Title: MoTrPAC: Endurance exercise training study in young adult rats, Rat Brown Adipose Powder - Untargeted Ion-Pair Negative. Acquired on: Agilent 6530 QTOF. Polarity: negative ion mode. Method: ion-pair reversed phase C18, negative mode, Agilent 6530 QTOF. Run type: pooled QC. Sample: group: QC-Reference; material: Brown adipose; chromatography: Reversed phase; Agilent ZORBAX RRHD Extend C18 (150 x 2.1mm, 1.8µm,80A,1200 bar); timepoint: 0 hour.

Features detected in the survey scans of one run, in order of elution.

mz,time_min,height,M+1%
1059.156,16.28,3.4e3,28
596.393,16.28,3.1e3,-
684.346,16.28,2.2e3,-
634.270,16.30,6.4e3,36
974.180,16.30,4.8e3,22
889.203,16.30,4.1e3,26
1144.135,16.30,3.1e3,30
546.316,16.30,2.5e3,-
352.246,16.31,2.6e3,-
1122.996,16.33,4.3e3,-
354.226,16.33,3.1e3,-
351.251,16.33,2.3e3,-
990.990,16.33,2.1e3,-
214.181,16.35,2.4e3,-
569.357,16.35,2.4e3,-
418.300,16.35,2.1e3,45
750.072,16.35,2.1e3,-
954.253,16.35,2.1e3,-
391.293,16.36,2.2e3,-
492.319,16.38,3.9e3,-
1124.208,16.38,2.3e3,-
651.078,16.40,3.4e3,-
506.244,16.40,2.7e3,-
443.248,16.41,3.2e3,-
444.314,16.41,2.2e3,-
998.747,16.41,2.0e3,-
392.242,16.43,7.2e3,25
467.288,16.43,3.2e3,-
489.177,16.43,1.9e3,-
386.327,16.45,2.7e3,-
854.302,16.45,1.9e3,-
468.286,16.45,1.8e3,-
313.169,16.46,2.7e3,-
861.506,16.46,2.0e3,67
357.280,16.48,3.4e3,-
417.323,16.50,3.4e3,-
351.252,16.51,3.3e3,-
354.226,16.53,3.0e3,-
352.249,16.55,1.8e3,-
748.486,16.58,2.9e3,65
716.459,16.58,1.9e3,-
459.328,16.60,4.8e3,39
571.372,16.60,3.4e3,40
568.397,16.61,1.9e3,45
748.570,16.61,1.8e3,-
63.993,16.63,4.6e3,-
572.311,16.63,3.1e3,36
387.026,16.63,2.3e3,-
835.522,16.66,2.0e3,-
848.530,16.68,3.2e3,-
1017.473,16.69,4.1e3,-
729.641,16.69,2.7e3,-
544.280,16.71,5.7e3,-
1102.452,16.71,2.9e3,-
852.542,16.73,1.8e3,-
415.323,16.76,2.9e3,-
333.280,16.78,4.1e3,25
590.391,16.78,2.2e3,-
1061.223,16.81,4.1e3,43
1146.202,16.81,3.4e3,42
633.362,16.81,2.8e3,60
545.281,16.81,2.2e3,-
891.268,16.83,6.4e3,39
932.498,16.83,5.3e3,-
976.247,16.83,4.5e3,43
843.575,16.86,4.3e3,-
369.300,16.88,2.6e3,-
933.502,16.89,2.6e3,-
832.309,16.89,2.3e3,-
793.533,16.89,2.3e3,-
484.277,16.91,4.0e3,36
662.352,16.93,3.6e3,-
610.408,16.93,2.3e3,-
848.571,16.93,2.1e3,-
613.383,16.94,3.7e3,-
747.330,16.94,1.9e3,-
886.605,16.96,3.0e3,-
789.551,16.98,2.2e3,-
498.295,16.98,1.7e3,-
613.560,17.01,3.6e3,-
359.296,17.01,3.0e3,-
462.199,17.01,2.0e3,-
532.248,17.03,2.1e3,-
465.175,17.04,6.6e3,29
463.289,17.04,5.8e3,28
453.219,17.04,4.2e3,28
671.520,17.04,3.7e3,48
792.522,17.04,2.6e3,-
895.770,17.04,2.2e3,44
983.815,17.04,2.2e3,60
1029.872,17.06,3.7e3,67
674.494,17.06,2.8e3,59
1012.861,17.08,3.1e3,56
793.573,17.08,2.9e3,-
564.345,17.09,2.4e3,-
496.307,17.09,1.9e3,-
593.551,17.11,5.1e3,47
615.533,17.11,4.6e3,43
572.312,17.11,3.8e3,32
619.567,17.14,3.3e3,54
